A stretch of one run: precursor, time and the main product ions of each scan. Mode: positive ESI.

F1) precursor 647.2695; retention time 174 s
m/z:115.036 intensity:50
m/z:148.077 intensity:64
m/z:188.069 intensity:50
m/z:190.087 intensity:59
m/z:255.113 intensity:63
m/z:286.132 intensity:59
m/z:299.139 intensity:999
m/z:300.142 intensity:151
m/z:301.119 intensity:142
m/z:327.134 intensity:115
m/z:441.164 intensity:89
m/z:442.170 intensity:83
m/z:443.180 intensity:92
m/z:647.269 intensity:303

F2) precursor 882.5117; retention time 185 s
m/z:86.096 intensity:26
m/z:104.107 intensity:280
m/z:105.109 intensity:45
m/z:184.074 intensity:683
m/z:185.077 intensity:40
m/z:258.113 intensity:64
m/z:318.305 intensity:23
m/z:437.195 intensity:46
m/z:438.220 intensity:34
m/z:450.298 intensity:80
m/z:451.298 intensity:38
m/z:468.308 intensity:999
m/z:469.308 intensity:236
m/z:470.307 intensity:49

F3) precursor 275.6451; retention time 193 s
m/z:86.095 intensity:161
m/z:104.107 intensity:371
m/z:112.992 intensity:247
m/z:118.922 intensity:227
m/z:124.999 intensity:254
m/z:131.003 intensity:257
m/z:167.025 intensity:204
m/z:180.961 intensity:282
m/z:184.074 intensity:999
m/z:190.963 intensity:332
m/z:214.940 intensity:138
m/z:216.978 intensity:310
m/z:226.123 intensity:153
m/z:241.147 intensity:256

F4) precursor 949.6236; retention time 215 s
m/z:104.107 intensity:222
m/z:184.074 intensity:413
m/z:185.078 intensity:28
m/z:459.187 intensity:23
m/z:459.245 intensity:36
m/z:478.332 intensity:100
m/z:479.334 intensity:22
m/z:496.338 intensity:999
m/z:497.341 intensity:313
m/z:498.342 intensity:44
m/z:499.348 intensity:25
m/z:518.320 intensity:108
m/z:519.318 intensity:39

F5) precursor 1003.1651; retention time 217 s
m/z:104.107 intensity:368
m/z:184.074 intensity:400
m/z:459.247 intensity:270
m/z:460.253 intensity:50
m/z:478.330 intensity:57
m/z:496.340 intensity:999
m/z:497.342 intensity:305
m/z:498.346 intensity:54
m/z:508.337 intensity:41
m/z:518.321 intensity:793
m/z:519.325 intensity:247
m/z:520.327 intensity:58
m/z:991.671 intensity:147
m/z:992.673 intensity:72

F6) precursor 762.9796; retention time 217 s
m/z:104.107 intensity:999
m/z:105.110 intensity:103
m/z:184.074 intensity:393
m/z:313.271 intensity:128
m/z:459.248 intensity:197
m/z:478.331 intensity:229
m/z:479.333 intensity:83
m/z:485.776 intensity:128
m/z:496.335 intensity:66
m/z:515.313 intensity:303
m/z:515.814 intensity:217
m/z:516.316 intensity:73
m/z:518.323 intensity:176
m/z:762.977 intensity:222

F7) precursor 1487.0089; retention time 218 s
m/z:104.107 intensity:76
m/z:184.074 intensity:84
m/z:478.329 intensity:27
m/z:496.341 intensity:999
m/z:497.343 intensity:234
m/z:498.345 intensity:35
m/z:599.438 intensity:31
m/z:991.672 intensity:414
m/z:992.676 intensity:221
m/z:993.679 intensity:66

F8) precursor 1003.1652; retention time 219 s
m/z:104.107 intensity:386
m/z:184.074 intensity:360
m/z:459.249 intensity:230
m/z:460.250 intensity:63
m/z:478.328 intensity:60
m/z:496.339 intensity:999
m/z:497.343 intensity:240
m/z:498.344 intensity:47
m/z:508.340 intensity:34
m/z:518.321 intensity:678
m/z:519.323 intensity:204
m/z:520.329 intensity:37
m/z:991.671 intensity:123
m/z:992.673 intensity:71

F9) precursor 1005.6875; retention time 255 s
m/z:104.107 intensity:128
m/z:184.074 intensity:999
m/z:185.078 intensity:79
m/z:341.307 intensity:112
m/z:465.234 intensity:64
m/z:482.322 intensity:63
m/z:504.309 intensity:76
m/z:506.362 intensity:51
m/z:524.371 intensity:875
m/z:525.373 intensity:232
m/z:526.287 intensity:203
m/z:526.372 intensity:66
m/z:527.280 intensity:42
m/z:546.354 intensity:62

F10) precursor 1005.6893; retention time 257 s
m/z:104.105 intensity:167
m/z:184.075 intensity:300
m/z:341.307 intensity:147
m/z:487.276 intensity:110
m/z:506.374 intensity:70
m/z:524.260 intensity:57
m/z:524.370 intensity:999
m/z:525.373 intensity:252
m/z:526.291 intensity:95
m/z:526.366 intensity:72
m/z:546.354 intensity:60
m/z:547.346 intensity:73
m/z:663.177 intensity:55
m/z:744.105 intensity:61

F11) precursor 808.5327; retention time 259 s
m/z:104.106 intensity:581
m/z:105.108 intensity:103
m/z:146.984 intensity:228
m/z:184.074 intensity:341
m/z:341.303 intensity:85
m/z:487.279 intensity:999
m/z:488.282 intensity:458
m/z:489.282 intensity:86
m/z:524.355 intensity:59
m/z:543.337 intensity:66
m/z:546.351 intensity:938
m/z:547.354 intensity:258
m/z:548.362 intensity:73
m/z:805.520 intensity:55

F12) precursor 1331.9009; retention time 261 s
m/z:104.107 intensity:430
m/z:487.279 intensity:192
m/z:488.282 intensity:54
m/z:538.386 intensity:50
m/z:546.352 intensity:999
m/z:547.355 intensity:292
m/z:548.357 intensity:64
m/z:627.466 intensity:34
m/z:1066.711 intensity:46
m/z:1067.212 intensity:51
m/z:1067.713 intensity:44
m/z:1069.714 intensity:313
m/z:1070.719 intensity:190
m/z:1071.722 intensity:76

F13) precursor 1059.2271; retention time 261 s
m/z:104.107 intensity:443
m/z:184.074 intensity:482
m/z:487.281 intensity:284
m/z:488.282 intensity:111
m/z:506.364 intensity:85
m/z:524.370 intensity:999
m/z:525.374 intensity:314
m/z:526.376 intensity:85
m/z:538.387 intensity:74
m/z:546.351 intensity:839
m/z:547.354 intensity:250
m/z:548.359 intensity:56
m/z:1047.732 intensity:174
m/z:1048.738 intensity:98

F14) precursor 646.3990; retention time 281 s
m/z:135.120 intensity:53
m/z:184.074 intensity:72
m/z:199.021 intensity:219
m/z:200.025 intensity:87
m/z:282.279 intensity:39
m/z:338.243 intensity:55
m/z:383.229 intensity:55
m/z:469.366 intensity:999
m/z:470.282 intensity:46
m/z:470.370 intensity:297
m/z:471.379 intensity:75
m/z:481.257 intensity:53
m/z:644.018 intensity:46
m/z:646.404 intensity:101

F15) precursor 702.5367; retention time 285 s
m/z:86.097 intensity:81
m/z:104.111 intensity:104
m/z:133.087 intensity:256
m/z:175.106 intensity:89
m/z:177.110 intensity:117
m/z:184.073 intensity:999
m/z:196.057 intensity:107
m/z:196.129 intensity:102
m/z:379.290 intensity:83
m/z:438.184 intensity:102
m/z:449.283 intensity:91
m/z:450.195 intensity:86
m/z:503.301 intensity:112
m/z:577.010 intensity:86

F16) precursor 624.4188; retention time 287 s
m/z:165.092 intensity:455
m/z:166.095 intensity:60
m/z:331.953 intensity:34
m/z:351.961 intensity:23
m/z:393.971 intensity:45
m/z:413.978 intensity:43
m/z:415.973 intensity:41
m/z:455.988 intensity:47
m/z:475.993 intensity:51
m/z:477.990 intensity:84
m/z:540.007 intensity:154
m/z:541.010 intensity:33
m/z:558.016 intensity:53
m/z:622.029 intensity:999

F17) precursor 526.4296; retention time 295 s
m/z:86.101 intensity:92
m/z:104.106 intensity:251
m/z:124.999 intensity:172
m/z:133.066 intensity:63
m/z:133.086 intensity:183
m/z:158.081 intensity:70
m/z:173.023 intensity:65
m/z:178.009 intensity:70
m/z:184.074 intensity:999
m/z:185.077 intensity:103
m/z:282.284 intensity:124
m/z:341.303 intensity:183
m/z:506.354 intensity:66
m/z:524.378 intensity:148

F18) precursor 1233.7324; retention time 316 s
m/z:168.065 intensity:58
m/z:184.073 intensity:61
m/z:186.079 intensity:234
m/z:187.079 intensity:52
m/z:204.088 intensity:674
m/z:205.088 intensity:95
m/z:366.139 intensity:999
m/z:367.137 intensity:206
m/z:368.141 intensity:95
m/z:528.197 intensity:47
m/z:528.495 intensity:47
m/z:544.492 intensity:104
m/z:754.523 intensity:76
m/z:782.589 intensity:62

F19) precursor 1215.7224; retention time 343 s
m/z:84.043 intensity:69
m/z:138.056 intensity:95
m/z:168.070 intensity:150
m/z:184.074 intensity:331
m/z:186.077 intensity:472
m/z:204.087 intensity:880
m/z:205.087 intensity:67
m/z:366.140 intensity:999
m/z:367.143 intensity:177
m/z:368.145 intensity:158
m/z:508.470 intensity:186
m/z:760.586 intensity:108
m/z:782.575 intensity:84
m/z:783.578 intensity:77

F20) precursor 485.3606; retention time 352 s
m/z:146.062 intensity:58
m/z:147.116 intensity:81
m/z:176.990 intensity:69
m/z:184.074 intensity:119
m/z:269.127 intensity:65
m/z:285.178 intensity:58
m/z:351.218 intensity:38
m/z:399.061 intensity:59
m/z:485.362 intensity:999

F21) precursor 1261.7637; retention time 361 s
m/z:126.055 intensity:62
m/z:138.056 intensity:83
m/z:144.067 intensity:58
m/z:168.067 intensity:84
m/z:186.077 intensity:531
m/z:187.082 intensity:71
m/z:204.088 intensity:878
m/z:205.090 intensity:54
m/z:366.140 intensity:999
m/z:367.142 intensity:151
m/z:554.514 intensity:34
m/z:555.511 intensity:29
m/z:572.522 intensity:76
m/z:573.527 intensity:41

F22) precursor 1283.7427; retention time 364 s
m/z:138.054 intensity:43
m/z:184.071 intensity:42
m/z:186.076 intensity:109
m/z:204.088 intensity:176
m/z:205.093 intensity:73
m/z:366.138 intensity:243
m/z:367.148 intensity:86
m/z:368.132 intensity:37
m/z:370.143 intensity:35
m/z:444.333 intensity:38
m/z:617.935 intensity:35
m/z:782.572 intensity:66
m/z:806.553 intensity:58
m/z:1283.752 intensity:999

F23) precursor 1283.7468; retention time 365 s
m/z:126.060 intensity:59
m/z:163.064 intensity:42
m/z:184.068 intensity:40
m/z:186.080 intensity:116
m/z:204.086 intensity:246
m/z:205.088 intensity:69
m/z:206.097 intensity:58
m/z:366.102 intensity:80
m/z:366.140 intensity:354
m/z:367.143 intensity:121
m/z:368.148 intensity:50
m/z:557.532 intensity:51
m/z:918.607 intensity:54
m/z:1283.746 intensity:999

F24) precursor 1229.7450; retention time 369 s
m/z:144.065 intensity:155
m/z:168.066 intensity:143
m/z:184.072 intensity:155
m/z:186.077 intensity:410
m/z:188.079 intensity:155
m/z:204.086 intensity:941
m/z:205.093 intensity:218
m/z:222.094 intensity:136
m/z:366.139 intensity:999
m/z:367.143 intensity:252
m/z:368.134 intensity:133
m/z:522.495 intensity:107
m/z:528.191 intensity:155
m/z:782.552 intensity:145

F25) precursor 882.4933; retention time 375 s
m/z:136.127 intensity:70
m/z:184.074 intensity:102
m/z:283.023 intensity:132
m/z:284.003 intensity:95
m/z:305.982 intensity:999
m/z:306.983 intensity:230
m/z:325.302 intensity:79
m/z:435.317 intensity:73
m/z:578.524 intensity:79
m/z:603.532 intensity:82
m/z:626.246 intensity:79
m/z:723.459 intensity:95
m/z:880.619 intensity:82
m/z:882.485 intensity:240

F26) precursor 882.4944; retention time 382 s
m/z:86.101 intensity:66
m/z:184.072 intensity:120
m/z:205.894 intensity:65
m/z:305.823 intensity:74
m/z:305.982 intensity:999
m/z:306.983 intensity:298
m/z:324.993 intensity:66
m/z:540.489 intensity:113
m/z:578.528 intensity:66
m/z:603.533 intensity:120
m/z:604.529 intensity:92
m/z:605.556 intensity:74
m/z:880.466 intensity:154
m/z:882.494 intensity:200

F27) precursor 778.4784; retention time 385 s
m/z:106.067 intensity:96
m/z:146.982 intensity:999
m/z:164.994 intensity:135
m/z:165.091 intensity:462
m/z:184.075 intensity:561
m/z:275.071 intensity:99
m/z:350.114 intensity:178
m/z:575.501 intensity:155
m/z:577.520 intensity:167
m/z:597.486 intensity:354
m/z:598.485 intensity:144
m/z:599.501 intensity:304
m/z:721.481 intensity:218
m/z:723.490 intensity:227

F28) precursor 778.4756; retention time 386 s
m/z:146.982 intensity:999
m/z:164.994 intensity:117
m/z:165.091 intensity:481
m/z:184.074 intensity:596
m/z:192.047 intensity:95
m/z:275.071 intensity:111
m/z:575.502 intensity:275
m/z:577.520 intensity:304
m/z:597.484 intensity:579
m/z:598.488 intensity:114
m/z:599.500 intensity:343
m/z:721.474 intensity:399
m/z:722.477 intensity:151
m/z:723.493 intensity:205

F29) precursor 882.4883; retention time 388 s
m/z:86.096 intensity:79
m/z:104.109 intensity:70
m/z:146.985 intensity:90
m/z:184.071 intensity:74
m/z:269.010 intensity:74
m/z:283.994 intensity:77
m/z:305.981 intensity:999
m/z:306.978 intensity:217
m/z:307.979 intensity:143
m/z:323.004 intensity:93
m/z:586.221 intensity:72
m/z:603.531 intensity:85
m/z:880.469 intensity:77
m/z:882.485 intensity:277

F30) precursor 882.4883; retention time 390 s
m/z:103.095 intensity:70
m/z:104.105 intensity:91
m/z:184.070 intensity:137
m/z:226.020 intensity:63
m/z:254.116 intensity:69
m/z:283.020 intensity:74
m/z:286.005 intensity:74
m/z:303.982 intensity:111
m/z:305.981 intensity:999
m/z:306.984 intensity:308
m/z:322.027 intensity:69
m/z:603.528 intensity:72
m/z:880.482 intensity:80
m/z:882.493 intensity:187

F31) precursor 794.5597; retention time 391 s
m/z:146.980 intensity:330
m/z:147.022 intensity:72
m/z:184.074 intensity:999
m/z:185.077 intensity:190
m/z:409.325 intensity:131
m/z:410.339 intensity:124
m/z:609.473 intensity:70
m/z:611.500 intensity:175
m/z:612.503 intensity:92
m/z:615.487 intensity:107
m/z:625.518 intensity:79
m/z:750.519 intensity:81
m/z:790.547 intensity:83
m/z:792.557 intensity:103

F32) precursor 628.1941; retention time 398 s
m/z:167.055 intensity:238
m/z:223.064 intensity:478
m/z:225.044 intensity:337
m/z:267.001 intensity:187
m/z:285.011 intensity:357
m/z:299.062 intensity:478
m/z:300.063 intensity:197
m/z:303.021 intensity:227
m/z:355.070 intensity:999
m/z:356.071 intensity:269
m/z:357.068 intensity:233
m/z:359.028 intensity:263
m/z:371.101 intensity:132
m/z:373.080 intensity:156

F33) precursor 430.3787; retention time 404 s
m/z:121.064 intensity:54
m/z:129.985 intensity:52
m/z:136.085 intensity:50
m/z:138.105 intensity:49
m/z:163.110 intensity:101
m/z:164.085 intensity:315
m/z:165.058 intensity:95
m/z:165.092 intensity:999
m/z:166.096 intensity:204
m/z:175.114 intensity:68
m/z:176.085 intensity:72
m/z:205.123 intensity:86
m/z:275.203 intensity:55
m/z:430.377 intensity:165

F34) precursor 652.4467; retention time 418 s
m/z:178.125 intensity:30
m/z:218.155 intensity:999
m/z:219.158 intensity:161
m/z:220.159 intensity:22
m/z:264.271 intensity:62
m/z:435.300 intensity:854
m/z:436.304 intensity:371
m/z:437.304 intensity:52
m/z:608.425 intensity:23
m/z:609.445 intensity:28
m/z:636.408 intensity:20

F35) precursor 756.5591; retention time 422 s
m/z:125.001 intensity:34
m/z:165.090 intensity:22
m/z:184.074 intensity:999
m/z:185.078 intensity:46
m/z:496.339 intensity:24
m/z:756.557 intensity:803

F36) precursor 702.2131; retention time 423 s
m/z:167.057 intensity:227
m/z:223.064 intensity:579
m/z:225.045 intensity:308
m/z:285.011 intensity:282
m/z:299.062 intensity:596
m/z:300.066 intensity:191
m/z:341.020 intensity:188
m/z:355.070 intensity:999
m/z:356.069 intensity:289
m/z:357.069 intensity:179
m/z:359.027 intensity:523
m/z:360.029 intensity:217
m/z:373.080 intensity:221
m/z:429.090 intensity:259

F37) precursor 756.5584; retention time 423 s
m/z:184.074 intensity:999
m/z:185.079 intensity:43
m/z:756.558 intensity:612

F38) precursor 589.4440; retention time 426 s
m/z:109.098 intensity:80
m/z:111.039 intensity:100
m/z:117.088 intensity:73
m/z:127.036 intensity:63
m/z:156.080 intensity:68
m/z:223.167 intensity:73
m/z:264.270 intensity:54
m/z:427.259 intensity:54
m/z:463.302 intensity:58
m/z:475.999 intensity:63
m/z:558.014 intensity:93
m/z:587.459 intensity:63
m/z:589.446 intensity:999

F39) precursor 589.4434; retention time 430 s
m/z:135.125 intensity:84
m/z:172.073 intensity:110
m/z:199.097 intensity:56
m/z:209.182 intensity:77
m/z:296.270 intensity:79
m/z:475.981 intensity:72
m/z:487.288 intensity:84
m/z:552.339 intensity:87
m/z:558.003 intensity:72
m/z:560.018 intensity:77
m/z:571.203 intensity:105
m/z:587.543 intensity:59
m/z:589.444 intensity:999

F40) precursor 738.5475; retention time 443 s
m/z:159.132 intensity:27
m/z:164.004 intensity:27
m/z:164.921 intensity:40
m/z:175.130 intensity:38
m/z:184.074 intensity:68
m/z:185.075 intensity:36
m/z:320.183 intensity:25
m/z:444.296 intensity:25
m/z:495.301 intensity:27
m/z:551.825 intensity:31
m/z:576.496 intensity:25
m/z:582.708 intensity:32
m/z:736.512 intensity:27
m/z:738.550 intensity:999

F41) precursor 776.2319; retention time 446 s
m/z:167.057 intensity:273
m/z:223.066 intensity:381
m/z:281.052 intensity:242
m/z:285.006 intensity:324
m/z:299.064 intensity:909
m/z:355.072 intensity:999
m/z:356.071 intensity:414
m/z:357.072 intensity:202
m/z:359.031 intensity:607
m/z:361.029 intensity:199
m/z:371.101 intensity:441
m/z:372.100 intensity:204
m/z:373.081 intensity:296
m/z:429.087 intensity:436

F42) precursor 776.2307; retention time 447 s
m/z:223.064 intensity:470
m/z:225.044 intensity:167
m/z:281.053 intensity:178
m/z:285.011 intensity:305
m/z:299.062 intensity:737
m/z:300.063 intensity:184
m/z:341.019 intensity:190
m/z:355.070 intensity:999
m/z:356.071 intensity:420
m/z:359.030 intensity:491
m/z:360.030 intensity:175
m/z:371.103 intensity:278
m/z:373.082 intensity:190
m/z:429.087 intensity:196

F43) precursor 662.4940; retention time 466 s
m/z:117.090 intensity:100
m/z:184.851 intensity:108
m/z:202.132 intensity:85
m/z:204.007 intensity:80
m/z:216.136 intensity:181
m/z:587.819 intensity:83
m/z:594.504 intensity:999
m/z:595.511 intensity:286
m/z:596.507 intensity:133
m/z:600.582 intensity:83
m/z:601.565 intensity:93
m/z:617.496 intensity:83
m/z:651.641 intensity:85
m/z:657.528 intensity:90

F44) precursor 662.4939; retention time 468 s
m/z:105.070 intensity:77
m/z:119.083 intensity:77
m/z:175.130 intensity:102
m/z:199.119 intensity:73
m/z:216.141 intensity:89
m/z:440.756 intensity:73
m/z:447.294 intensity:77
m/z:487.244 intensity:68
m/z:594.415 intensity:75
m/z:594.504 intensity:999
m/z:595.508 intensity:452
m/z:600.570 intensity:129
m/z:601.562 intensity:73
m/z:629.869 intensity:73

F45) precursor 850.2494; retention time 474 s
m/z:167.055 intensity:220
m/z:223.065 intensity:175
m/z:281.055 intensity:168
m/z:285.009 intensity:166
m/z:299.064 intensity:444
m/z:300.061 intensity:233
m/z:355.070 intensity:999
m/z:356.072 intensity:334
m/z:357.069 intensity:275
m/z:359.029 intensity:538
m/z:360.026 intensity:224
m/z:371.100 intensity:508
m/z:373.086 intensity:190
m/z:429.091 intensity:324

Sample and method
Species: Mus musculus
Instrument: impact
Material: feces
Genotype: ApoE knockout
Title: ApoE-Knockout Mice Hypoxia Antibiotics
